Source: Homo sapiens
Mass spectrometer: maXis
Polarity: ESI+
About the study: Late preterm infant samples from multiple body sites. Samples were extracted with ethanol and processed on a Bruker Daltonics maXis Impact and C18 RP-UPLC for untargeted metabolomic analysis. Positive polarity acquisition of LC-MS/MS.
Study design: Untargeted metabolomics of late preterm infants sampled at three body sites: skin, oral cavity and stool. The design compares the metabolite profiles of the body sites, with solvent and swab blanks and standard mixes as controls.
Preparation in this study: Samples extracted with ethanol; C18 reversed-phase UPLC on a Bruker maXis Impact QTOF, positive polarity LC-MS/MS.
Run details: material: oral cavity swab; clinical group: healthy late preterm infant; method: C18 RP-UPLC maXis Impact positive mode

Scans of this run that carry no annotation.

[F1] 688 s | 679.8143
peak_list <- data.frame(peak_mz = c(117.091, 175.134, 337.106, 365.138, 366.142, 380.249, 389.253, 409.269, 438.293, 447.294, 496.335, 505.338, 563.379, 621.420),
  intensity = c(28, 22, 41, 100, 26, 16, 20, 17, 24, 29, 17, 26, 23, 22))

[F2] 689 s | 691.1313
peak_list <- data.frame(peak_mz = c(174.074, 203.093, 232.116, 249.062, 307.103, 481.230, 563.379, 621.421, 679.462, 687.141, 687.476, 687.811, 688.145, 688.480),
  intensity = c(9, 6, 8, 8, 7, 6, 7, 7, 8, 15, 100, 69, 44, 12))

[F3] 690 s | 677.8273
peak_list <- data.frame(peak_mz = c(117.090, 175.133, 337.106, 365.138, 366.142, 380.249, 389.251, 409.268, 438.288, 447.292, 467.309, 496.332, 505.336, 621.420),
  intensity = c(18, 22, 47, 100, 21, 20, 24, 22, 23, 29, 18, 21, 22, 16))

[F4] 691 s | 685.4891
peak_list <- data.frame(peak_mz = c(117.091, 175.135, 380.248, 389.251, 409.269, 438.290, 447.295, 467.312, 467.813, 496.334, 505.337, 563.378, 621.422, 679.462),
  intensity = c(65, 41, 45, 66, 57, 64, 100, 71, 40, 52, 82, 60, 76, 84))

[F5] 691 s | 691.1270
peak_list <- data.frame(peak_mz = c(174.074, 203.095, 232.118, 249.063, 261.135, 307.107, 563.378, 621.421, 679.464, 687.140, 687.476, 687.810, 688.145, 688.476),
  intensity = c(9, 6, 8, 5, 6, 6, 6, 6, 7, 14, 100, 78, 33, 10))

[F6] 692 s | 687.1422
peak_list <- data.frame(peak_mz = c(117.092, 380.248, 389.252, 409.270, 438.290, 447.295, 467.312, 496.334, 505.337, 525.355, 563.379, 621.420, 679.464, 687.141),
  intensity = c(5, 5, 6, 7, 6, 9, 7, 5, 7, 4, 6, 7, 8, 100))

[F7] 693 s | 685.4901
peak_list <- data.frame(peak_mz = c(117.091, 175.134, 380.248, 389.253, 409.270, 438.291, 447.295, 467.311, 496.332, 505.336, 525.355, 563.379, 621.422, 679.463),
  intensity = c(74, 51, 57, 78, 71, 91, 98, 88, 77, 95, 46, 82, 81, 100))

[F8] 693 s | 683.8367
peak_list <- data.frame(peak_mz = c(117.091, 175.134, 380.248, 389.253, 409.270, 438.291, 447.295, 467.311, 496.333, 505.339, 525.355, 563.378, 621.422, 679.464),
  intensity = c(64, 45, 56, 78, 76, 83, 100, 74, 58, 84, 46, 70, 74, 85))

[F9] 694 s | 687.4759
peak_list <- data.frame(peak_mz = c(117.092, 380.248, 389.253, 409.270, 438.290, 438.792, 447.294, 467.312, 496.333, 505.337, 563.379, 621.421, 679.463, 687.476),
  intensity = c(7, 7, 9, 11, 10, 7, 14, 11, 9, 10, 9, 10, 13, 100))

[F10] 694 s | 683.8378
peak_list <- data.frame(peak_mz = c(117.091, 175.133, 380.249, 389.252, 409.271, 438.290, 447.296, 467.312, 496.334, 505.335, 525.354, 563.379, 621.421, 679.462),
  intensity = c(58, 52, 59, 87, 72, 93, 100, 67, 65, 86, 53, 68, 76, 85))

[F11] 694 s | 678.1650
peak_list <- data.frame(peak_mz = c(117.092, 175.134, 337.106, 365.137, 380.249, 389.254, 409.270, 438.289, 447.294, 467.313, 496.331, 505.337, 563.381, 621.424),
  intensity = c(58, 39, 47, 100, 33, 38, 38, 47, 51, 43, 47, 41, 38, 34))

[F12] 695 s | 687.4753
peak_list <- data.frame(peak_mz = c(117.091, 175.134, 380.250, 389.252, 409.269, 438.291, 447.295, 467.312, 496.333, 505.336, 563.378, 621.422, 679.462, 687.476),
  intensity = c(7, 6, 8, 9, 11, 12, 11, 11, 9, 11, 9, 10, 12, 100))

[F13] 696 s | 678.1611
peak_list <- data.frame(peak_mz = c(117.091, 175.133, 337.107, 365.138, 380.247, 389.256, 409.271, 438.292, 447.294, 467.311, 496.332, 496.834, 505.338, 621.422),
  intensity = c(44, 33, 47, 100, 34, 40, 40, 56, 45, 45, 35, 27, 46, 34))

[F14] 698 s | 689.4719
peak_list <- data.frame(peak_mz = c(686.807, 687.141, 687.476, 687.810),
  intensity = c(72, 100, 63, 27))

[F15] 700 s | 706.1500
peak_list <- data.frame(peak_mz = c(203.095, 365.138, 366.140, 408.263, 409.267, 447.297, 467.317, 505.332, 563.379, 677.441, 679.464, 686.815, 687.140, 706.153),
  intensity = c(7, 100, 22, 8, 9, 10, 7, 9, 9, 9, 11, 10, 9, 98))

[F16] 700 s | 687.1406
peak_list <- data.frame(peak_mz = c(117.091, 380.247, 389.254, 409.270, 438.291, 447.294, 467.312, 496.332, 505.337, 525.352, 563.380, 621.420, 679.462, 687.141),
  intensity = c(6, 6, 7, 7, 7, 9, 6, 5, 7, 5, 6, 6, 8, 100))

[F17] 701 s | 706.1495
peak_list <- data.frame(peak_mz = c(157.108, 365.138, 366.138, 387.238, 389.252, 409.270, 437.285, 438.290, 447.296, 495.334, 496.334, 621.419, 679.459, 706.153),
  intensity = c(6, 64, 8, 5, 6, 9, 6, 8, 9, 5, 7, 9, 7, 100))

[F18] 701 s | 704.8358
peak_list <- data.frame(peak_mz = c(115.075, 174.073, 175.134, 365.138, 366.139, 409.274, 438.290, 447.296, 467.311, 503.321, 505.339, 563.375, 621.427, 679.461),
  intensity = c(10, 8, 10, 100, 12, 9, 15, 10, 15, 8, 14, 8, 10, 9))

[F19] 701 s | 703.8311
peak_list <- data.frame(peak_mz = c(115.076, 117.092, 175.136, 365.138, 366.138, 389.250, 409.268, 438.286, 447.296, 467.309, 496.334, 505.334, 563.377, 679.462),
  intensity = c(21, 20, 19, 100, 13, 18, 17, 17, 23, 29, 14, 15, 14, 18))

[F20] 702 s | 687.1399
peak_list <- data.frame(peak_mz = c(117.092, 380.248, 389.254, 409.269, 438.291, 438.793, 447.296, 467.313, 496.331, 505.337, 563.379, 621.422, 679.462, 687.142),
  intensity = c(4, 6, 6, 6, 6, 4, 8, 6, 4, 7, 6, 7, 7, 100))

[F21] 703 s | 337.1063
peak_list <- data.frame(peak_mz = c(115.965, 335.184, 337.106),
  intensity = c(8, 21, 100))

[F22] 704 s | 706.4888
peak_list <- data.frame(peak_mz = c(117.091, 365.137, 380.248, 389.250, 409.266, 438.291, 447.295, 467.314, 496.327, 505.338, 563.379, 621.422, 679.463, 706.488),
  intensity = c(6, 28, 7, 5, 6, 9, 9, 8, 5, 6, 6, 6, 5, 100))

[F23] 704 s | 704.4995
peak_list <- data.frame(peak_mz = c(115.075, 117.091, 365.138, 380.249, 389.253, 409.270, 438.291, 447.294, 467.313, 496.329, 505.337, 563.379, 621.419, 679.465),
  intensity = c(20, 34, 100, 32, 36, 31, 33, 39, 33, 22, 21, 31, 20, 33))

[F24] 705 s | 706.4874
peak_list <- data.frame(peak_mz = c(117.091, 175.132, 365.138, 366.141, 389.253, 409.268, 438.289, 447.298, 467.311, 496.334, 505.339, 621.417, 679.464, 706.487),
  intensity = c(6, 5, 25, 5, 6, 7, 9, 11, 8, 6, 10, 7, 9, 100))

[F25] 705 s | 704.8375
peak_list <- data.frame(peak_mz = c(117.091, 175.134, 365.139, 380.249, 389.253, 409.270, 438.289, 447.292, 467.312, 505.337, 525.352, 563.378, 621.421, 679.460),
  intensity = c(36, 24, 100, 28, 37, 30, 32, 42, 32, 42, 25, 31, 43, 41))

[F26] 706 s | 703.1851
peak_list <- data.frame(peak_mz = c(117.091, 175.133, 365.138, 389.253, 409.270, 438.289, 447.294, 467.313, 496.330, 505.338, 525.354, 563.380, 621.423, 679.466),
  intensity = c(50, 57, 100, 58, 72, 63, 73, 49, 50, 52, 46, 46, 60, 71))

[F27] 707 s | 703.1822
peak_list <- data.frame(peak_mz = c(117.091, 175.134, 365.139, 389.253, 409.269, 438.290, 447.294, 467.310, 496.334, 505.335, 525.356, 563.380, 621.422, 679.461),
  intensity = c(71, 74, 94, 74, 74, 64, 100, 66, 70, 76, 62, 72, 66, 95))

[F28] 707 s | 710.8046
peak_list <- data.frame(peak_mz = c(203.094, 232.112, 249.063, 261.138, 365.137, 366.144, 621.418, 679.467, 706.825, 707.157, 707.491, 707.830, 708.151, 710.807),
  intensity = c(7, 7, 9, 7, 74, 19, 10, 9, 26, 100, 58, 22, 7, 10))

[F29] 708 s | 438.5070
peak_list <- data.frame(peak_mz = c(115.965, 116.981, 117.959, 438.506),
  intensity = c(6, 5, 6, 100))

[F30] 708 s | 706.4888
peak_list <- data.frame(peak_mz = c(117.091, 365.137, 389.253, 409.269, 438.291, 447.295, 467.312, 496.334, 505.337, 525.354, 563.379, 621.420, 679.460, 706.488),
  intensity = c(5, 10, 5, 8, 8, 8, 7, 5, 6, 5, 5, 6, 6, 100))
